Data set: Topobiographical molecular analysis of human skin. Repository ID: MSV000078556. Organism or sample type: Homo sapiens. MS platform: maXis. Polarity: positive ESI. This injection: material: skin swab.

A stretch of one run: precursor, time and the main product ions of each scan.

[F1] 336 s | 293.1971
{"mzs": [117.9918,121.0587,151.1113,177.1257,179.0431,208.0799,247.2047,259.1650,275.1947,276.1951], "intensities": [24,23,100,48,28,24,25,27,32,24]}

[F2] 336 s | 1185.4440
{"mzs": [383.2392,646.3031,765.3384,825.3681,946.4060,1005.4297,1065.4482,1066.4486,1125.4733,1182.5359], "intensities": [39,55,37,69,42,67,100,70,71,49]}

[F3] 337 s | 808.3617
{"mzs": [117.0680,155.0861,167.0849,195.1112,371.2253,371.2605,431.2374,432.2491,731.3498,732.3490], "intensities": [49,42,50,54,50,45,62,43,100,50]}

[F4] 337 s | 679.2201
{"mzs": [133.0814,163.0586,173.1336,337.1017,338.1053,339.1100,365.1324,366.1349,367.1326,464.1681], "intensities": [3,3,3,67,11,5,100,22,8,3]}

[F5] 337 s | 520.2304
{"mzs": [105.0321,117.0897,163.0738,164.0785,207.0644,221.1141,222.1208,265.1030,323.1473,369.1266], "intensities": [26,35,100,21,10,31,9,17,11,13]}

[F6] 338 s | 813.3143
{"mzs": [121.1003,143.0503,171.1252,181.1009,227.1419,251.1814,311.1996,371.2185,453.2111,811.3688], "intensities": [38,35,38,40,64,100,36,53,40,42]}

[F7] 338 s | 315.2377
{"mzs": [105.0323,121.0981,149.0580,150.0605,177.0855,233.2289,279.2260,297.2393,299.1681,313.1579], "intensities": [46,4,100,5,5,5,25,5,8,6]}

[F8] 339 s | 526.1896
{"mzs": [126.0954,145.0987,191.1458,209.1597,239.0827,313.1516,419.1945,457.3444,508.2729,524.3341], "intensities": [69,100,66,83,80,66,69,77,66,100]}

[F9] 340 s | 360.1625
{"mzs": [105.0316,106.0331,135.0404,149.0575,150.0602,163.0741,164.0755,166.0836,177.0883,239.0704], "intensities": [36,5,4,16,3,100,6,3,9,5]}

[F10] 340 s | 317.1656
{"mzs": [79.8803,95.0826,105.0320,106.0339,137.0975,149.0578,150.0615,177.0882,215.0987,314.3349], "intensities": [8,6,52,6,7,100,37,21,6,8]}

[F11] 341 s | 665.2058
{"mzs": [163.0765,274.1830,337.1012,338.1093,351.1193,352.1195,365.1305,450.4236,663.4092,663.4541], "intensities": [5,6,74,12,100,21,6,5,6,6]}

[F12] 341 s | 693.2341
{"mzs": [154.0966,207.1348,264.2082,351.1181,352.1216,365.1316,366.1341,379.2445,419.2436,691.3917], "intensities": [9,8,9,100,16,88,30,11,8,9]}

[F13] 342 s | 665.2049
{"mzs": [126.1044,337.1022,338.1055,347.2115,351.1183,352.1208,353.0777,353.1267,354.0690,365.1277], "intensities": [4,74,18,4,100,30,8,7,7,4]}

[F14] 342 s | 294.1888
{"mzs": [109.0668,150.1415,155.1375,158.0683,191.1350,208.1461,232.1403,248.1812,277.2114,292.1939], "intensities": [54,52,52,54,57,54,52,54,100,78]}

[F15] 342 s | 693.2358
{"mzs": [163.0723,235.1428,243.0494,351.1170,352.1201,365.1349,365.2025,366.1381,381.1063,561.1877], "intensities": [5,5,5,49,11,100,5,18,5,5]}

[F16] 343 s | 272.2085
{"mzs": [90.0530,91.0565,95.0851,109.1005,123.1153,165.1605,166.1634,183.1722,184.1753,254.2093], "intensities": [42,11,32,25,10,18,10,100,18,15]}

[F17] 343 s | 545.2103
{"mzs": [90.0537,111.0414,167.1075,177.0896,178.0910,254.2108,272.2201,273.2234,274.2218,337.1013], "intensities": [5,3,3,5,2,3,100,20,3,3]}

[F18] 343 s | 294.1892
{"mzs": [91.0532,112.0357,127.1089,132.0834,163.0182,195.0996,219.1717,255.2295,277.2104,292.1928], "intensities": [33,45,33,42,44,35,33,36,100,61]}

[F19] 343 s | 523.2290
{"mzs": [105.0320,177.0896,178.0938,201.1102,202.1184,377.1934,378.1975,401.2147,505.2414,506.3521], "intensities": [29,100,19,45,9,69,22,13,8,10]}

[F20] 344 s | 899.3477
{"mzs": [167.0826,171.1174,195.1146,197.1297,207.1102,277.1942,337.2137,479.2385,539.2580,599.2756], "intensities": [44,57,46,47,56,100,44,53,51,58]}

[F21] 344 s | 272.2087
{"mzs": [90.0527,95.0840,107.0888,109.0988,123.1166,147.0393,165.1656,183.1725,184.1751,254.2103], "intensities": [31,32,7,39,13,7,12,100,13,10]}

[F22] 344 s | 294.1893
{"mzs": [105.0025,132.9737,136.0821,137.0975,150.9684,187.1429,207.1261,247.2059,277.2078,283.1469], "intensities": [80,73,77,70,80,73,100,73,93,77]}

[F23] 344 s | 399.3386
{"mzs": [111.0838,113.9349,251.1623,296.0365,296.2928,297.2950,298.2972,332.1920,369.0804,397.2320], "intensities": [1,2,1,1,100,25,6,1,2,1]}

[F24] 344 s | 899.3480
{"mzs": [107.0832,117.0701,135.0788,169.1010,197.1304,277.1890,278.1906,337.2137,539.2582,659.2975], "intensities": [60,70,61,72,94,89,61,100,59,70]}

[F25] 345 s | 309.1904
{"mzs": [105.0682,123.0426,145.1002,191.1486,193.1201,194.1221,211.0271,285.1208,291.1913,293.2092], "intensities": [3,11,3,3,100,13,4,4,16,5]}

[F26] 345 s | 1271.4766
{"mzs": [195.1158,529.2977,972.4218,1031.4440,1091.4698,1092.4747,1151.4807,1152.4922,1211.5065,1267.5695], "intensities": [51,37,44,59,89,56,89,100,66,41]}

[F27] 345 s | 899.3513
{"mzs": [105.0682,107.0862,117.0694,131.0868,195.1048,199.1085,227.1300,277.1987,479.2279,539.2632], "intensities": [64,81,60,53,64,50,58,100,50,56]}

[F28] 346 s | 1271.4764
{"mzs": [911.3896,972.4364,1032.4441,1091.4733,1151.4847,1152.4866,1211.5001,1212.5165,1267.5894,1268.5845], "intensities": [46,39,56,66,85,66,100,51,65,52]}

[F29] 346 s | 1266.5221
{"mzs": [209.1282,221.1280,469.2651,529.2918,589.3184,731.3682,971.4654,1031.4375,1091.4670,1151.4851], "intensities": [42,44,49,47,47,39,44,45,100,43]}

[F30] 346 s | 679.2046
{"mzs": [134.1018,203.1028,305.2266,337.1021,338.1032,339.1064,365.1335,366.1357,661.4253,677.3763], "intensities": [4,3,3,50,13,6,100,28,4,3]}
